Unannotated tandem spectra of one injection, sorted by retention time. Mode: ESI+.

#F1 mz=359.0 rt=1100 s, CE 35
270.0 32
314.0 44
327.1 40
338.9 70
340.9 999
341.9 89
358.9 57

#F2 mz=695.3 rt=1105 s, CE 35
261.2 109
278.1 197
349.1 280
418.2 149
478.3 184
549.3 136
559.2 292
567.4 105
580.9 362
581.7 150
600.8 151
601.9 134
635.2 200
659.0 193
660.2 131
676.9 771
677.7 449
678.5 999

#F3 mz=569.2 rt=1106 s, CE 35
454.9 66
474.9 44
475.9 46
508.2 87
509.3 999
532.8 43
550.6 296
551.4 277

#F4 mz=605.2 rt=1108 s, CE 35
360.3 59
490.9 196
508.1 253
509.1 96
511.0 175
524.4 61
544.2 561
545.2 255
550.4 66
561.0 183
567.8 121
568.5 422
569.3 423
586.2 364
586.9 999
587.8 286
595.7 141
605.0 109

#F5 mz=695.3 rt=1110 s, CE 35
250.0 78
278.0 154
329.2 66
347.3 80
349.2 188
418.3 114
478.1 164
549.3 86
559.2 148
567.3 108
580.7 256
581.6 222
600.9 138
635.2 178
659.1 113
660.2 107
677.0 775
678.4 999

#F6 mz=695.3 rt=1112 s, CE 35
278.1 175
329.2 172
349.2 261
461.2 115
478.1 198
504.2 109
549.1 116
559.3 300
567.4 183
580.8 224
581.5 283
600.9 172
601.8 149
635.1 244
659.3 127
676.7 407
677.4 709
678.5 999

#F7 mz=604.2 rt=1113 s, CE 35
359.4 205
467.8 93
489.8 226
508.0 367
509.9 325
510.8 131
524.6 104
543.3 177
544.3 669
550.2 106
561.2 109
567.0 93
568.1 601
573.2 100
583.4 127
585.5 775
586.2 999
587.2 246

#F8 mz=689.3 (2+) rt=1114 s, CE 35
515.3 44
553.2 114
560.5 33
574.7 173
575.3 999
591.4 39
594.8 131
595.6 69
629.2 497
645.0 33
652.6 46
653.3 70
654.1 36
670.1 39
670.9 463
671.7 193
672.6 45
679.7 39

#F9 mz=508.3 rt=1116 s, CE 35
175.1 250
205.0 75
269.2 56
305.2 86
413.3 54
414.0 77
414.7 71
456.2 82
463.2 51
471.9 54
473.1 84
474.3 138
489.5 272
490.1 543
491.1 999
492.4 46
498.7 59
499.7 47

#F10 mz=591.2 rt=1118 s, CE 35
476.9 113
496.7 146
497.8 65
515.9 33
519.0 49
530.5 106
531.3 999
532.3 41
546.2 91
547.1 68
548.9 32
552.9 48
554.8 60
555.6 57
572.0 85
572.9 705
573.9 178
581.8 66

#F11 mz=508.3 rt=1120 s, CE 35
175.1 236
205.2 66
269.1 67
287.2 55
305.3 137
334.2 81
361.3 55
413.7 81
415.0 90
437.2 72
456.3 55
472.1 110
473.4 176
474.3 172
489.4 93
490.1 769
491.3 999
492.4 58

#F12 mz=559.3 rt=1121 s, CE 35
219.1 33
428.3 36
440.3 140
445.0 32
464.9 70
479.1 47
499.3 999
500.3 40
517.3 97
523.6 31
524.4 32
540.7 141
541.4 304
542.4 45

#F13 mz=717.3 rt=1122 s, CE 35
500.2 72
518.2 82
571.3 42
572.4 107
589.2 999
602.8 93
603.5 51
622.8 57
623.7 59
657.1 60
678.6 33
681.3 71
697.1 48
698.8 266
699.6 289
700.5 186
707.8 38

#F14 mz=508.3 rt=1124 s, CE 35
175.2 355
205.2 58
268.8 62
305.2 128
326.1 66
334.1 90
394.0 43
412.2 54
413.9 123
414.9 82
456.3 74
472.0 156
473.2 152
474.2 140
489.8 621
490.5 209
491.2 999
499.0 79

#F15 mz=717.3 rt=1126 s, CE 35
500.4 34
518.2 53
571.5 40
572.4 62
589.3 999
602.9 84
621.0 31
622.8 57
623.9 60
657.1 56
681.0 98
697.8 46
698.9 275
699.7 257
700.6 165

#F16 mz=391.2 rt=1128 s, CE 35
129.2 32
130.1 70
147.1 162
217.1 42
244.1 43
245.1 53
297.0 124
306.2 39
319.0 36
329.4 38
347.3 84
349.2 33
349.9 45
355.0 115
362.7 32
372.3 230
373.0 999
373.9 299

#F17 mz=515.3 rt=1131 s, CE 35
158.1 96
175.2 416
225.0 140
242.0 404
257.1 649
271.1 75
274.2 148
341.2 217
367.2 118
368.2 117
385.4 81
402.2 73
463.3 82
480.3 454
481.4 615
496.5 64
497.2 386
498.3 999

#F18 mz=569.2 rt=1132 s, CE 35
328.2 51
454.9 102
474.9 90
475.9 46
508.6 366
509.3 999
524.6 53
525.4 47
532.8 92
548.8 32
550.0 56
551.0 674
551.9 154
559.6 36
560.6 33

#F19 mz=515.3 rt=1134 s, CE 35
158.1 87
175.1 487
225.1 101
242.1 384
257.1 648
271.1 87
274.3 184
341.3 197
367.3 104
368.3 105
385.3 96
420.6 87
473.3 81
479.7 76
480.4 467
481.3 596
497.2 420
498.4 999

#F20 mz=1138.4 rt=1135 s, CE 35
422.2 151
501.2 70
519.1 187
536.3 431
665.3 160
700.4 74
736.4 185
806.4 90
823.4 333
877.4 105
934.3 489
935.3 120
952.4 999
992.3 141
1047.5 96
1119.2 81
1120.4 478
1121.5 883

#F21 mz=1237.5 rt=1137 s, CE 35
422.2 118
519.3 150
536.3 494
665.3 99
736.3 182
806.4 164
816.4 125
823.4 417
934.4 148
952.5 730
976.5 94
1050.1 153
1067.5 414
1091.5 239
1123.0 131
1202.5 168
1219.5 621
1220.6 999

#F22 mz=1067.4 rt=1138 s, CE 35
422.1 155
519.1 159
536.3 315
647.4 80
665.2 94
736.1 163
789.2 83
806.4 262
823.3 629
934.4 443
935.3 157
952.5 973
976.5 92
1030.7 95
1031.4 127
1048.7 634
1049.7 644
1050.5 999

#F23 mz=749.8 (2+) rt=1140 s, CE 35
536.3 278
603.1 151
635.5 315
655.9 152
665.4 151
705.1 230
713.4 236
719.4 163
720.4 243
730.3 180
731.2 999
731.9 624
732.6 475
823.5 292
952.5 239
1067.5 390
1138.5 534
1237.5 322

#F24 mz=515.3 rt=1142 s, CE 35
175.1 476
214.2 67
225.1 113
242.1 414
257.1 632
271.2 105
274.2 204
341.1 202
367.2 111
368.2 88
382.2 63
385.3 112
402.3 64
420.6 76
480.4 409
481.4 604
497.2 389
498.3 999

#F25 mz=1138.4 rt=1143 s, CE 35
501.2 72
519.3 169
536.3 469
647.4 88
665.4 132
736.3 235
823.5 353
877.4 91
917.5 73
934.4 497
935.5 152
952.4 999
992.4 139
1103.7 90
1119.3 123
1120.0 325
1120.8 451
1121.7 644

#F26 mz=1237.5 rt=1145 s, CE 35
422.0 96
519.3 166
536.4 202
647.3 194
665.4 196
736.4 192
823.4 525
933.8 159
934.5 231
935.5 108
952.6 621
1050.4 157
1067.4 381
1091.4 184
1202.7 124
1214.4 101
1219.4 827
1220.6 999

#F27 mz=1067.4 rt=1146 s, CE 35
422.1 91
519.2 152
536.3 408
665.5 149
677.4 95
736.2 182
806.3 248
823.4 502
934.4 281
935.6 102
952.4 715
953.4 104
1030.8 200
1031.8 116
1032.7 122
1048.7 371
1049.4 690
1050.3 999

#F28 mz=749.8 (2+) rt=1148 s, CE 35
535.9 112
635.1 121
635.9 121
655.3 95
665.4 122
713.5 212
718.5 112
722.2 88
727.4 120
730.5 185
731.3 999
732.1 499
736.3 153
823.4 213
952.5 86
1067.5 222
1138.5 231
1237.5 203

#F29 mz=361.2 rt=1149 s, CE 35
224.8 44
262.1 299
267.0 60
270.0 999
317.1 45
318.0 42
319.8 43
325.0 43
326.0 36
328.9 31
333.0 65
341.0 38
342.4 115
343.0 633
344.0 139
351.5 33
360.8 72

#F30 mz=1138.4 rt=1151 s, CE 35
519.3 166
536.4 181
647.4 115
665.2 83
736.5 127
806.4 80
823.4 279
877.3 112
934.5 373
935.4 79
952.4 999
992.3 163
1001.5 79
1023.8 141
1059.5 97
1119.7 293
1120.5 400
1121.4 489

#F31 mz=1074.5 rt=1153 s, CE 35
589.4 180
643.3 65
699.5 47
700.5 47
717.5 246
718.5 217
742.5 125
828.5 187
845.9 76
846.6 547
871.6 262
928.7 62
946.5 999
959.6 87
1054.9 62
1055.6 107
1056.6 876
1057.5 58

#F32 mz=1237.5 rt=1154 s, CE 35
536.4 173
665.4 231
677.3 112
736.3 203
823.4 245
921.3 122
934.5 280
952.4 387
976.3 122
1050.5 128
1067.4 254
1091.3 197
1122.9 125
1202.3 275
1215.6 100
1218.9 417
1219.6 664
1220.6 999

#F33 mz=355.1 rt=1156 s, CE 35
261.0 34
267.0 999
269.1 32
284.3 55
285.1 86
326.6 37
336.4 86
337.0 388
338.0 97
339.0 58
354.7 34

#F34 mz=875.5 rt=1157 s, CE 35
485.3 170
632.5 161
729.5 121
738.7 120
747.5 965
760.6 230
761.5 174
821.4 164
826.1 134
830.0 114
838.9 226
844.0 134
848.2 113
853.1 207
855.6 165
856.9 999
857.8 739
858.8 262

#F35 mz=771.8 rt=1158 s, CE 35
569.4 205
635.9 111
657.0 269
657.8 302
698.8 641
699.5 146
707.7 326
708.4 129
714.0 134
717.5 169
726.0 149
726.9 157
735.5 294
736.4 151
737.5 230
741.0 135
753.0 971
754.1 999

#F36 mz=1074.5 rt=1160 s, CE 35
589.4 97
700.6 87
717.4 249
718.3 314
742.4 129
828.5 162
843.5 57
846.6 581
871.7 235
928.6 75
946.5 999
959.5 56
995.3 78
1038.2 148
1054.2 49
1055.4 146
1056.6 851
1057.4 75

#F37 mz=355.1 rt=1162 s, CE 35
267.1 999
284.3 32
285.0 96
336.4 73
337.0 294
338.0 79
339.0 65
354.7 47

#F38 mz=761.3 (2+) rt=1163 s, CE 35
569.3 84
632.2 86
646.9 244
666.7 93
667.7 86
669.4 81
698.3 82
707.3 123
716.5 81
724.4 112
729.6 107
734.0 105
739.0 120
741.1 114
742.0 133
743.0 999
744.1 198
752.3 125

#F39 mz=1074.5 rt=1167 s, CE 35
589.4 163
643.3 57
700.5 64
717.5 281
718.5 251
742.5 135
811.7 65
828.5 192
843.5 63
846.6 557
871.5 265
946.5 999
959.6 129
1038.2 81
1039.9 66
1055.9 418
1056.6 624
1057.4 71

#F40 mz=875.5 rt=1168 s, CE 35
485.1 210
604.4 86
632.4 114
747.4 848
760.7 310
761.7 123
780.8 101
813.5 98
826.0 161
828.8 80
829.7 104
838.7 146
839.3 128
840.0 102
844.5 96
856.4 377
857.4 999
858.4 289

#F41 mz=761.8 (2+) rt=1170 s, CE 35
569.2 117
646.9 169
647.7 224
672.5 115
707.9 152
716.0 205
717.1 127
725.3 166
726.2 130
730.9 116
739.1 140
740.0 111
741.3 414
743.2 999
744.2 639
823.6 128
952.5 141
1374.7 111

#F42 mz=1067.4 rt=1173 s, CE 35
519.2 206
536.2 250
736.4 128
795.3 134
805.6 138
806.4 181
823.3 445
934.8 254
952.4 999
953.2 215
976.4 150
1031.0 266
1032.4 218
1037.9 152
1042.2 123
1048.4 573
1049.4 937
1050.4 988

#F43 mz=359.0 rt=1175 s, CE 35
229.0 35
245.1 32
264.8 53
270.0 46
278.9 52
315.1 55
322.8 84
327.0 36
331.0 47
339.1 56
340.9 999
342.0 101
358.8 81

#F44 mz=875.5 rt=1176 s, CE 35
485.4 295
632.4 137
739.7 180
747.6 785
760.9 564
761.8 114
780.7 157
813.0 118
825.7 133
830.3 114
838.9 185
843.9 133
853.1 146
856.1 152
856.8 936
857.6 999
858.6 494
865.8 112

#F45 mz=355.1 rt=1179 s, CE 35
267.0 999
284.9 108
311.1 32
336.0 39
337.0 473
337.9 74
339.0 44
354.7 54

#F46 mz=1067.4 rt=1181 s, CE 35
536.1 197
677.2 140
736.4 238
823.3 407
934.3 319
952.6 992
958.6 123
973.2 129
1003.9 118
1021.2 161
1030.6 164
1031.6 148
1035.2 130
1039.7 113
1044.5 150
1048.6 416
1049.3 682
1050.4 999

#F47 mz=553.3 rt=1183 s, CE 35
422.3 241
438.5 153
458.9 97
459.9 63
482.3 41
493.1 999
509.2 61
511.3 51
517.1 68
518.2 189
532.3 69
533.5 59
534.7 498
535.5 364
536.4 217
543.5 52
544.1 43
544.8 41

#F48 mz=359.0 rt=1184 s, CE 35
229.0 44
269.0 42
270.1 49
279.2 32
323.1 59
330.9 43
338.7 55
340.2 170
341.0 999
342.0 85
358.8 69

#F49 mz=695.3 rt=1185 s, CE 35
278.1 140
349.1 192
481.2 169
559.1 251
567.5 205
580.7 361
581.5 360
600.9 280
635.1 320
649.0 164
651.3 189
659.2 377
675.3 181
676.1 130
676.8 924
677.5 999
678.4 728
685.7 209

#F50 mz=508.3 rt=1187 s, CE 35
175.1 277
205.1 78
305.1 125
326.2 49
413.8 61
414.9 46
437.1 54
455.5 47
456.4 72
461.9 48
464.0 56
472.0 57
473.2 164
474.3 128
489.4 198
490.2 618
491.3 999
498.4 58

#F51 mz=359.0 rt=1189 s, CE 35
229.0 50
264.9 31
270.2 38
323.3 60
338.8 44
340.9 999
341.8 98
358.9 62

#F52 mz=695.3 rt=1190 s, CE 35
349.2 95
481.4 137
559.6 165
567.3 158
581.0 534
601.0 246
601.7 104
615.2 95
635.3 218
641.2 104
657.1 102
658.9 218
659.6 126
665.0 97
675.8 103
676.9 999
677.7 490
678.5 401

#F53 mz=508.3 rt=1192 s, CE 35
175.1 264
205.1 62
269.1 46
305.3 93
334.2 55
344.3 68
394.0 56
412.3 50
413.9 114
456.3 78
463.4 52
472.2 148
473.3 105
474.2 124
489.3 130
490.1 767
491.2 999
498.5 55

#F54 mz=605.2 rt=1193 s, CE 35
476.2 200
491.0 207
508.1 303
509.2 147
510.9 286
511.7 95
544.3 449
545.2 204
561.1 158
568.3 224
569.2 539
584.1 88
585.7 164
586.4 157
587.0 999
587.9 334
595.0 88
595.9 284

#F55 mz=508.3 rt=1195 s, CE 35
175.1 247
204.8 81
269.0 51
305.1 95
344.2 48
394.1 52
413.8 105
456.5 72
463.5 54
466.5 70
472.2 107
473.2 147
474.3 139
478.4 50
489.3 122
490.0 527
491.2 999
498.6 70

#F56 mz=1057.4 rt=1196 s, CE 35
538.3 86
807.3 37
942.5 47
993.4 999
1038.8 99
1039.7 64

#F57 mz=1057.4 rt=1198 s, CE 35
538.4 78
807.2 34
911.3 32
942.7 34
992.9 138
993.5 999
1021.3 34
1038.5 95
1039.4 123

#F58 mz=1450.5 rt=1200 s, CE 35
538.2 50
653.3 37
871.5 40
1268.5 39
1286.3 32
1353.5 37
1368.6 283
1386.6 999
1431.8 64
1432.5 680
1434.5 34

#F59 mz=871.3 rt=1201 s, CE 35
538.2 70
742.5 62
756.6 260
776.5 60
777.6 61
780.1 62
807.3 999
816.5 71
825.8 72
826.6 62
834.9 215
840.0 109
844.4 65
851.0 90
852.2 247
852.8 543
853.5 521
854.5 84

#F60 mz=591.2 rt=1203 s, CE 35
476.9 98
477.8 51
496.8 159
497.8 64
501.0 52
530.3 126
531.2 999
546.1 162
547.2 98
555.1 87
555.9 63
571.3 68
572.2 115
573.0 867
573.9 310
580.4 62
581.7 178
582.5 115

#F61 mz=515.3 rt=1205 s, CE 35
158.0 115
175.1 548
225.1 152
242.1 469
257.1 770
271.1 88
274.2 192
341.1 217
367.2 136
368.2 112
385.2 135
420.6 85
463.3 72
480.3 507
481.3 686
496.6 160
497.5 456
498.4 999

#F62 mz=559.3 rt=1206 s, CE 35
219.2 44
303.2 36
428.3 46
440.4 124
464.8 110
465.9 39
479.4 46
498.6 39
499.3 999
515.8 36
517.2 84
521.1 42
524.2 45
540.4 47
541.0 371
541.8 128
542.4 58
550.5 52

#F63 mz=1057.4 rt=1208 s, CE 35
538.2 103
807.4 40
871.6 35
942.7 48
993.5 999
1038.1 33
1039.2 123
1040.0 55

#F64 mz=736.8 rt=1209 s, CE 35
538.3 207
600.8 132
621.8 252
622.7 216
676.0 180
691.0 145
695.7 477
696.6 200
700.3 265
701.2 163
705.0 999
706.2 142
715.9 155
717.4 350
718.2 662
719.0 878
727.1 296
727.9 249

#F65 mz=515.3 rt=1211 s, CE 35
158.2 97
175.1 525
225.0 173
242.0 449
257.1 699
271.1 109
274.3 167
341.1 189
367.3 111
368.2 109
382.2 75
385.1 152
420.7 66
480.3 480
481.3 656
496.7 180
497.6 436
498.4 999

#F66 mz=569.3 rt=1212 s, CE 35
454.8 75
474.8 96
475.9 35
508.4 155
509.3 999
525.0 59
526.1 31
532.8 77
548.9 33
550.2 78
551.1 700
552.0 121
559.8 105
560.6 81

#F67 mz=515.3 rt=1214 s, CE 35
158.0 95
175.1 535
225.1 158
242.0 445
256.5 128
257.2 596
271.2 119
274.2 182
341.3 188
367.2 118
368.2 119
385.3 124
473.2 81
480.4 491
481.4 642
496.8 242
497.6 394
498.4 999

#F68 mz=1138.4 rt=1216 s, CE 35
519.1 365
536.4 328
647.5 132
823.4 364
934.2 309
952.4 965
992.4 150
1023.7 221
1067.4 137
1076.6 162
1085.5 163
1092.6 130
1101.6 244
1102.3 151
1116.3 158
1119.6 492
1120.6 999
1121.6 816

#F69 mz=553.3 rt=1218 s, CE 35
422.2 235
438.3 146
439.1 33
458.8 118
459.9 47
482.3 46
489.1 35
493.2 999
509.3 64
511.1 65
515.3 31
516.9 75
518.2 122
532.1 40
534.7 541
535.6 244
536.3 286
543.5 46

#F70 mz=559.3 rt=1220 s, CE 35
440.3 135
445.3 35
464.9 54
465.8 39
479.3 61
499.3 999
517.3 76
522.7 30
524.3 40
539.1 49
540.4 58
541.1 306
542.1 130

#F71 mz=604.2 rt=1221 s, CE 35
490.0 164
508.2 230
509.6 235
543.3 157
544.2 571
546.2 87
550.1 96
559.7 139
561.0 97
567.2 94
568.1 379
574.3 63
583.3 79
585.1 163
585.9 999
586.9 277
588.5 73
594.4 127

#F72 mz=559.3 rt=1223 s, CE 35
303.2 34
428.3 40
440.2 123
444.9 59
464.8 48
465.8 40
479.3 99
499.3 999
515.0 38
517.3 100
521.1 32
522.4 30
523.4 55
539.2 50
540.3 35
541.1 366
542.3 96
550.9 36

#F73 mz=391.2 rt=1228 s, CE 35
130.1 72
147.0 151
217.1 61
244.1 112
245.1 78
262.1 32
297.0 162
346.7 71
347.6 100
350.5 33
355.0 128
361.3 35
363.0 64
368.9 39
370.9 58
372.4 187
373.1 999
374.0 177

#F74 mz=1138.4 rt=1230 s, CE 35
536.2 360
585.3 124
647.4 130
665.4 158
736.5 228
823.2 525
845.1 167
917.5 158
934.4 658
952.4 999
1010.0 132
1023.6 277
1049.5 125
1074.3 171
1118.0 152
1119.7 854
1120.6 748
1121.5 929

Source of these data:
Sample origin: Homo sapiens
MS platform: Thermo LTQ XL
Study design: In-gel proteomic characterization of pooled exercise-induced sweat to deepen coverage of the sweat protein content. Pooled sweat was separated on two SDS-PAGE gels with different loading (peptide-based vs protein-based), and gel slices were analysed.
Treatment: exercise on treadmill
Fraction: gel slice 1
Material: sweat
Method: gel loaded with 175ug_Peptide
Data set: The in-gel proteomic characterization of exercise-induced sweat - (part III)
